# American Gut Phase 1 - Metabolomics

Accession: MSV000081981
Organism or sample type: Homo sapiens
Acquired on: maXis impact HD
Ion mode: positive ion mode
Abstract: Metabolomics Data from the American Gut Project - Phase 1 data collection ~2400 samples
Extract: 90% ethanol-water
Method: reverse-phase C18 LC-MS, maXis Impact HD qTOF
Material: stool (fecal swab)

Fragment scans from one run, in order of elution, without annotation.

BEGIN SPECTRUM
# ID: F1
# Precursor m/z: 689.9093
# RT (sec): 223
# m/e | I(rel)
80.0545 | 0.280
89.0610 | 0.420
90.0645 | 0.193
133.0853 | 0.527
149.0287 | 0.220
166.0948 | 0.227
177.1121 | 0.500
188.1046 | 0.187
199.1238 | 0.213
207.1365 | 0.240
235.0520 | 0.220
243.1510 | 0.193
254.1502 | 0.193
353.2116 | 0.227
405.9196 | 0.227
479.2718 | 0.300
527.2750 | 0.253
650.8457 | 0.187
666.9326 | 0.200
668.0127 | 0.193
679.4258 | 0.240
679.8973 | 0.213
680.4257 | 0.353
681.4022 | 0.580
682.3898 | 0.327
687.4271 | 0.646
687.9359 | 0.573
689.9008 | 1.000
END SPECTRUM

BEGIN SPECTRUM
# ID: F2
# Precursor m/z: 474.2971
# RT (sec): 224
# m/e | I(rel)
89.0602 | 0.134
124.0810 | 0.136
133.0883 | 0.161
168.1004 | 0.058
177.1050 | 0.085
179.1000 | 0.088
180.0949 | 0.057
188.1060 | 0.060
194.1107 | 0.085
199.1258 | 0.054
207.1123 | 0.160
213.7916 | 0.053
215.1273 | 0.057
301.1546 | 0.083
313.1909 | 0.239
330.1915 | 0.193
331.2005 | 0.841
332.1998 | 0.145
337.8085 | 0.061
347.1978 | 0.145
348.2088 | 0.373
349.2053 | 0.185
416.8206 | 0.056
454.2779 | 0.083
456.2920 | 0.060
472.2227 | 0.054
472.2841 | 0.609
474.2957 | 1.000
END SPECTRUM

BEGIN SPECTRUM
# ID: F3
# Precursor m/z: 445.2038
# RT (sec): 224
# m/e | I(rel)
80.0533 | 0.095
89.0595 | 0.463
90.0666 | 0.106
102.0683 | 0.069
124.0794 | 0.178
133.0834 | 0.158
146.1046 | 0.092
171.9798 | 0.075
177.1122 | 0.098
199.0591 | 0.066
199.1343 | 0.121
212.1319 | 0.095
232.9170 | 0.063
265.1687 | 0.121
275.1231 | 0.080
311.0160 | 0.075
316.8831 | 0.080
324.2210 | 0.089
379.1169 | 0.080
387.0601 | 0.089
387.1228 | 0.089
404.2683 | 0.069
407.4830 | 0.069
413.6972 | 0.080
416.7057 | 0.075
430.3352 | 0.103
434.2576 | 0.095
445.2037 | 1.000
END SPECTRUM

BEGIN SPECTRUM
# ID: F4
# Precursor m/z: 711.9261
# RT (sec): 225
# m/e | I(rel)
89.0617 | 0.475
133.0900 | 0.252
144.0817 | 0.248
146.0905 | 0.120
164.1032 | 0.153
177.1133 | 0.207
188.1028 | 0.145
199.1247 | 0.153
221.0890 | 0.128
243.1155 | 0.211
254.1404 | 0.120
255.0660 | 0.128
265.1539 | 0.116
284.1420 | 0.124
407.1992 | 0.141
489.2018 | 0.116
506.6538 | 0.124
518.7967 | 0.141
614.1346 | 0.116
617.8705 | 0.116
626.5713 | 0.128
633.3239 | 0.153
679.9717 | 0.141
703.4117 | 0.269
709.3160 | 0.169
709.4643 | 0.405
710.0722 | 0.116
711.9256 | 1.000
END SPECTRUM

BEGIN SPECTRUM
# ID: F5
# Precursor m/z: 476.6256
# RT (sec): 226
# m/e | I(rel)
89.0609 | 0.662
102.0672 | 0.247
124.0778 | 0.133
131.0657 | 0.049
133.0853 | 0.731
134.0902 | 0.064
144.0772 | 0.053
146.0930 | 0.190
155.1022 | 0.146
168.1123 | 0.053
174.0719 | 0.054
177.1128 | 0.568
199.1268 | 0.045
202.0892 | 0.048
207.1083 | 0.069
221.1421 | 0.183
243.1427 | 0.045
271.1820 | 0.060
272.8257 | 0.058
299.1718 | 0.045
313.1878 | 0.118
331.1422 | 0.061
331.1989 | 0.309
332.2010 | 0.057
441.2420 | 0.046
474.2011 | 0.048
474.2963 | 1.000
474.3578 | 0.048
END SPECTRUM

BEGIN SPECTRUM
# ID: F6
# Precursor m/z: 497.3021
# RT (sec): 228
# m/e | I(rel)
87.0428 | 0.038
89.0609 | 0.228
102.0665 | 0.038
125.1012 | 0.061
133.0849 | 0.244
144.0739 | 0.050
161.1369 | 0.044
166.0935 | 0.038
168.1120 | 0.081
177.1130 | 0.056
188.1012 | 0.065
197.1174 | 0.063
199.1221 | 0.095
215.1277 | 1.000
216.1295 | 0.110
217.1408 | 0.041
221.1378 | 0.054
228.8036 | 0.038
232.1305 | 0.090
242.1463 | 0.038
259.1499 | 0.069
283.1824 | 0.050
303.1745 | 0.079
416.3473 | 0.039
418.3578 | 0.055
479.2936 | 0.205
480.2810 | 0.055
497.3094 | 0.048
END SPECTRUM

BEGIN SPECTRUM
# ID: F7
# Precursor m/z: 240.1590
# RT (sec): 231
# m/e | I(rel)
137.0881 | 0.027
151.0965 | 0.030
154.1239 | 0.096
155.1227 | 0.022
171.0841 | 0.028
172.9890 | 0.015
178.1223 | 0.035
196.1328 | 0.437
197.1345 | 0.065
198.0209 | 0.024
206.0588 | 0.026
235.0251 | 0.026
240.1583 | 1.000
END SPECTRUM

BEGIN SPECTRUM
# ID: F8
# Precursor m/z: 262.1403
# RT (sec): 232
# m/e | I(rel)
97.0664 | 0.086
125.0931 | 0.100
134.9620 | 0.080
135.0147 | 0.113
138.9862 | 0.076
156.9858 | 0.076
172.9931 | 0.106
195.0293 | 0.080
200.1025 | 0.100
204.9989 | 0.063
220.0712 | 0.106
230.9629 | 0.073
262.1417 | 1.000
END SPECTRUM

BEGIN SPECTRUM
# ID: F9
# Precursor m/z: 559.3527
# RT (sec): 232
# m/e | I(rel)
89.0585 | 0.086
90.0624 | 0.031
133.0864 | 0.090
144.0780 | 0.031
153.0863 | 0.038
154.1252 | 0.045
164.1048 | 0.052
177.1108 | 0.088
189.1084 | 0.046
197.1204 | 0.062
215.1268 | 1.000
216.1324 | 0.119
224.0688 | 0.030
232.1306 | 0.065
254.1382 | 0.035
259.1521 | 0.132
260.1566 | 0.043
303.1754 | 0.083
347.2039 | 0.077
391.2387 | 0.031
479.2939 | 0.037
523.3119 | 0.088
541.3348 | 0.110
542.3488 | 0.037
543.3253 | 0.032
557.3156 | 0.111
557.6401 | 0.113
559.3578 | 0.089
END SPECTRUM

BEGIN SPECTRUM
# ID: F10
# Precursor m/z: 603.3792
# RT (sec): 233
# m/e | I(rel)
89.0588 | 0.076
97.1035 | 0.023
117.0920 | 0.020
133.0856 | 0.089
135.0847 | 0.020
170.1253 | 0.020
197.1168 | 0.049
213.1456 | 0.021
215.1280 | 1.000
216.1283 | 0.127
241.1455 | 0.044
259.1504 | 0.089
260.1581 | 0.031
300.1355 | 0.020
303.1772 | 0.072
304.1880 | 0.040
347.2063 | 0.038
393.2263 | 0.021
407.8505 | 0.021
435.2603 | 0.025
455.5012 | 0.022
531.0950 | 0.024
546.0994 | 0.023
567.3385 | 0.108
568.3407 | 0.069
585.3430 | 0.135
586.3484 | 0.047
603.3812 | 0.223
END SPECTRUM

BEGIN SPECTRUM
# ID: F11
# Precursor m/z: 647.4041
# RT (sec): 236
# m/e | I(rel)
87.0459 | 0.046
88.0491 | 0.024
89.0597 | 0.074
133.0874 | 0.150
134.0880 | 0.029
143.1099 | 0.027
177.1118 | 0.045
177.1310 | 0.021
180.0757 | 0.027
197.1169 | 0.039
198.1194 | 0.034
215.1287 | 1.000
216.1306 | 0.122
241.1438 | 0.038
259.1544 | 0.128
260.1555 | 0.044
303.1797 | 0.086
304.1808 | 0.046
347.2080 | 0.073
391.2375 | 0.033
417.2507 | 0.022
463.2495 | 0.023
541.3340 | 0.024
611.3684 | 0.139
612.3660 | 0.033
629.3848 | 0.058
631.3929 | 0.025
647.4056 | 0.257
END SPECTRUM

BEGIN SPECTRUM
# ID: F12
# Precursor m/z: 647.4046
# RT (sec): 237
# m/e | I(rel)
89.0583 | 0.073
133.0841 | 0.059
153.0844 | 0.022
157.0981 | 0.019
161.1164 | 0.019
197.1161 | 0.043
215.1272 | 1.000
216.1303 | 0.129
237.0144 | 0.021
259.1520 | 0.137
260.1582 | 0.053
303.1830 | 0.159
329.2122 | 0.023
347.2024 | 0.034
348.2150 | 0.021
463.2431 | 0.029
479.2840 | 0.031
610.8055 | 0.025
611.3618 | 0.109
612.3676 | 0.068
622.3418 | 0.023
629.3741 | 0.081
630.3817 | 0.036
641.0551 | 0.022
644.0204 | 0.034
644.2994 | 0.034
645.0078 | 0.020
647.4074 | 0.224
END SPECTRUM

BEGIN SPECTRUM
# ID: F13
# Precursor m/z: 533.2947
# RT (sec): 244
# m/e | I(rel)
87.0426 | 0.067
89.0585 | 0.071
111.0847 | 0.102
124.0837 | 0.071
133.0839 | 0.069
146.0954 | 0.106
168.9478 | 0.051
188.1055 | 0.147
189.0057 | 0.051
201.0736 | 0.055
201.1086 | 0.061
205.1006 | 0.051
207.1353 | 0.071
228.0774 | 0.079
228.1949 | 0.055
232.1291 | 0.051
249.0888 | 0.079
301.1814 | 0.063
309.0887 | 0.088
352.8821 | 0.069
363.1170 | 0.063
398.7535 | 0.051
409.0517 | 0.053
415.1874 | 0.057
430.6599 | 0.077
494.2628 | 0.069
511.6817 | 0.055
533.2906 | 1.000
END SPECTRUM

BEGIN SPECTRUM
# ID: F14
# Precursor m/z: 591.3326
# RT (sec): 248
# m/e | I(rel)
74.9309 | 0.065
87.0449 | 0.077
118.9187 | 0.074
124.0809 | 0.125
133.0849 | 0.146
146.0927 | 0.077
147.1146 | 0.058
161.0452 | 0.067
166.0859 | 0.067
168.1072 | 0.093
177.1128 | 0.121
178.1169 | 0.067
179.0952 | 0.060
195.0905 | 0.065
221.1395 | 0.116
257.1043 | 0.063
271.1761 | 0.077
287.1441 | 0.086
346.8209 | 0.065
451.1065 | 0.060
466.2411 | 0.079
511.2012 | 0.088
514.9887 | 0.070
541.3042 | 0.063
563.9743 | 0.065
570.9515 | 0.060
588.4472 | 0.067
591.3331 | 1.000
END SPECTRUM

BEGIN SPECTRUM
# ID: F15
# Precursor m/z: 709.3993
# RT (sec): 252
# m/e | I(rel)
133.0877 | 0.130
149.0177 | 0.055
169.1198 | 0.058
172.1354 | 0.068
201.1156 | 0.066
230.1443 | 0.053
240.1114 | 0.068
274.1769 | 0.049
302.6869 | 0.051
359.1107 | 0.064
365.2262 | 0.051
424.0552 | 0.053
507.1370 | 0.062
522.3004 | 0.062
547.8786 | 0.051
555.0632 | 0.053
557.6832 | 0.051
578.6240 | 0.083
589.2653 | 0.055
602.0918 | 0.070
610.6519 | 0.092
611.3129 | 0.070
612.2041 | 0.058
636.0845 | 0.085
645.0011 | 0.058
706.2920 | 0.081
706.4800 | 0.055
709.4041 | 1.000
END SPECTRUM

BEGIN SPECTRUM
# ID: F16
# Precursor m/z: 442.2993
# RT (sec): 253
# m/e | I(rel)
102.0684 | 0.052
133.0779 | 0.028
141.1285 | 0.033
143.1064 | 1.000
144.1132 | 0.074
163.1092 | 0.038
178.0475 | 0.038
187.1270 | 0.031
191.0727 | 0.042
191.1063 | 0.039
202.1513 | 0.045
203.0360 | 0.032
271.1022 | 0.029
271.1993 | 0.028
301.1867 | 0.035
308.1915 | 0.046
315.1119 | 0.060
323.1185 | 0.032
351.0331 | 0.036
368.0115 | 0.039
381.1771 | 0.038
405.2649 | 0.029
412.9925 | 0.028
415.9740 | 0.029
425.2684 | 0.171
426.2756 | 0.059
440.2838 | 0.042
442.3032 | 0.138
END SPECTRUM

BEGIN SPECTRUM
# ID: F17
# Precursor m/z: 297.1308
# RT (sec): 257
# m/e | I(rel)
84.0826 | 0.078
95.0882 | 0.098
122.0666 | 0.064
127.0725 | 0.069
135.1194 | 0.090
155.1046 | 0.081
156.1127 | 0.049
176.1053 | 0.084
215.1224 | 0.139
230.9125 | 0.066
235.1334 | 0.066
237.1074 | 0.168
246.0419 | 0.066
248.9426 | 0.075
291.8641 | 0.121
295.1367 | 0.058
297.1322 | 1.000
END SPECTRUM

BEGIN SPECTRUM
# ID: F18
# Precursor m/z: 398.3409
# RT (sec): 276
# m/e | I(rel)
100.9473 | 0.222
121.0990 | 0.407
142.0771 | 0.296
161.0953 | 0.210
186.0281 | 0.407
202.1271 | 0.296
233.1013 | 0.407
246.9164 | 0.272
247.9352 | 0.259
288.1286 | 0.247
293.1187 | 0.222
293.2022 | 0.494
295.2242 | 0.259
297.1480 | 0.321
311.1168 | 0.222
315.9868 | 0.506
327.1039 | 0.309
336.9970 | 0.272
339.1808 | 0.346
355.1929 | 0.383
361.2898 | 0.309
365.9951 | 0.346
367.0010 | 1.000
372.9481 | 0.469
373.2314 | 0.346
374.9744 | 0.284
378.1915 | 0.259
393.1198 | 0.309
END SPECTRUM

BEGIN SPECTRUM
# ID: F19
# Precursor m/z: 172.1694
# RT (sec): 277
# m/e | I(rel)
149.9420 | 0.045
172.1717 | 1.000
END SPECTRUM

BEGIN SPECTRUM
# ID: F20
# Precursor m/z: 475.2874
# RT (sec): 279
# m/e | I(rel)
137.0924 | 0.046
159.1157 | 0.056
171.0775 | 0.053
187.1080 | 0.041
193.1226 | 0.051
202.0579 | 0.041
204.1417 | 0.056
222.1851 | 0.035
237.1508 | 0.049
301.1324 | 0.035
337.2299 | 0.034
345.2438 | 0.046
348.0697 | 0.039
359.2524 | 0.051
360.2146 | 0.035
404.0484 | 0.046
412.1505 | 0.034
416.1565 | 0.041
421.0815 | 0.048
426.2017 | 0.071
429.2590 | 0.042
441.1794 | 0.034
445.1426 | 0.062
455.2755 | 0.039
471.9182 | 0.044
472.3338 | 0.039
473.2012 | 0.037
475.2885 | 1.000
END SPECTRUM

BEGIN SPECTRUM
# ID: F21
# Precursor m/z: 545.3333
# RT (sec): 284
# m/e | I(rel)
107.0844 | 0.090
117.0918 | 0.228
159.0425 | 0.093
175.1374 | 0.076
189.1658 | 0.104
199.1471 | 0.149
257.1612 | 0.083
276.1433 | 0.149
293.2156 | 0.080
311.1967 | 0.118
332.1808 | 0.080
348.2198 | 0.128
352.0039 | 0.083
361.0677 | 0.083
370.8805 | 0.125
389.1178 | 0.100
392.7991 | 0.111
427.1826 | 0.111
429.2089 | 0.080
430.0763 | 0.097
485.2875 | 0.083
499.3344 | 0.083
516.9705 | 0.090
543.2167 | 0.090
543.3049 | 0.083
543.3901 | 0.180
543.7963 | 0.159
545.3258 | 1.000
END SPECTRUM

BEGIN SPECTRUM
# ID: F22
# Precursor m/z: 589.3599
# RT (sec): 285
# m/e | I(rel)
105.0690 | 0.083
116.9617 | 0.083
147.1133 | 0.083
161.1310 | 0.098
165.0215 | 0.083
187.1220 | 0.119
225.0444 | 0.101
225.1844 | 0.190
231.1365 | 0.086
273.1190 | 0.086
288.1800 | 0.101
295.2025 | 0.089
348.8269 | 0.086
391.2618 | 0.095
404.7393 | 0.098
433.7394 | 0.092
444.8694 | 0.092
483.0223 | 0.110
527.2367 | 0.095
551.4183 | 0.095
569.3206 | 0.107
586.0455 | 0.092
586.2667 | 0.101
586.4468 | 0.086
587.2475 | 0.095
587.2867 | 0.267
587.4017 | 0.119
589.3547 | 1.000
END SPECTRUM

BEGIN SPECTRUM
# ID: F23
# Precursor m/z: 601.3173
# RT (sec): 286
# m/e | I(rel)
87.0291 | 0.077
124.0807 | 0.084
134.1047 | 0.058
177.1129 | 0.082
178.1544 | 0.065
206.9682 | 0.058
212.1065 | 0.060
217.1924 | 0.070
223.0560 | 0.060
242.2846 | 0.058
243.2914 | 0.065
289.1279 | 0.065
297.0691 | 0.075
297.1773 | 0.139
305.1714 | 0.058
347.1846 | 0.058
368.1418 | 0.067
404.1924 | 0.058
420.1917 | 0.060
480.9576 | 0.072
531.0221 | 0.065
571.0311 | 0.079
591.3553 | 0.065
595.2839 | 0.070
599.1707 | 0.060
599.2700 | 0.154
599.3608 | 0.070
601.3190 | 1.000
END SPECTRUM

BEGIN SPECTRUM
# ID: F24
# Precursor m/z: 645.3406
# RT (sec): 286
# m/e | I(rel)
81.0707 | 0.066
89.0500 | 0.093
89.0629 | 0.142
98.9748 | 0.073
109.0643 | 0.103
113.9647 | 0.076
133.0984 | 0.103
154.1156 | 0.070
177.1095 | 0.093
213.0133 | 0.083
219.1208 | 0.070
220.0935 | 0.086
225.0105 | 0.079
225.1855 | 0.086
283.1786 | 0.113
407.2107 | 0.073
458.2389 | 0.073
473.1728 | 0.076
478.9312 | 0.086
544.3141 | 0.073
546.8538 | 0.129
587.1630 | 0.099
626.2774 | 0.073
642.6658 | 0.076
642.8566 | 0.106
643.2932 | 0.076
643.8303 | 0.099
645.3452 | 1.000
END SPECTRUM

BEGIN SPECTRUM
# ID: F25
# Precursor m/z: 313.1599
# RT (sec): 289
# m/e | I(rel)
98.9759 | 0.861
107.0849 | 0.583
111.0761 | 0.666
133.1034 | 0.778
155.0412 | 1.000
239.1662 | 0.750
272.0620 | 0.583
295.1732 | 0.666
309.1319 | 0.666
311.1927 | 0.666
END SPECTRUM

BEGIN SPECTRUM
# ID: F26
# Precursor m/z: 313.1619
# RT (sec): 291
# m/e | I(rel)
105.0720 | 0.048
111.0448 | 0.041
147.0788 | 0.047
147.1146 | 0.027
148.0822 | 0.047
172.0526 | 0.051
172.8472 | 0.044
210.1206 | 0.029
213.0120 | 0.059
229.0936 | 0.035
237.1186 | 0.051
238.9659 | 0.042
261.2137 | 0.026
267.1173 | 0.053
275.2352 | 0.030
293.2128 | 0.042
294.2039 | 0.050
295.2263 | 0.026
300.0460 | 0.047
311.1825 | 0.113
313.1621 | 1.000
END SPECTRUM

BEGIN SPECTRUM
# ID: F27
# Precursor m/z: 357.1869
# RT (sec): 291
# m/e | I(rel)
105.0720 | 0.062
117.9972 | 0.045
153.1143 | 0.045
159.1151 | 0.047
161.1292 | 0.053
177.1290 | 0.114
180.1461 | 0.044
187.0550 | 0.049
189.0443 | 0.053
201.1222 | 0.066
210.9158 | 0.042
239.1633 | 0.040
256.0654 | 0.042
269.0220 | 0.051
278.9871 | 0.036
313.1657 | 0.047
314.2947 | 0.038
323.8701 | 0.072
355.2011 | 0.055
355.2437 | 0.116
357.1870 | 1.000
END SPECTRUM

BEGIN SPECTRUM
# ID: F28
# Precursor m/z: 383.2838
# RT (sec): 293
# m/e | I(rel)
89.0611 | 0.012
133.0863 | 0.011
171.1381 | 1.000
172.1402 | 0.121
173.1405 | 0.011
365.2512 | 0.105
366.2586 | 0.021
END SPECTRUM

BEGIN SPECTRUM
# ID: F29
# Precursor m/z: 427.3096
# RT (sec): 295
# m/e | I(rel)
89.0606 | 0.035
127.1097 | 0.013
133.0844 | 0.017
171.1374 | 1.000
172.1416 | 0.142
409.2785 | 0.116
410.2789 | 0.034
427.3048 | 0.022
END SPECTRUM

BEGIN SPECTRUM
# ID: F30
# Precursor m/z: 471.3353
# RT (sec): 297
# m/e | I(rel)
89.0605 | 0.026
133.0870 | 0.036
171.1375 | 1.000
172.1421 | 0.089
173.1446 | 0.014
177.1114 | 0.012
215.1622 | 0.011
303.2182 | 0.013
453.3052 | 0.132
454.3095 | 0.043
471.3345 | 0.030
END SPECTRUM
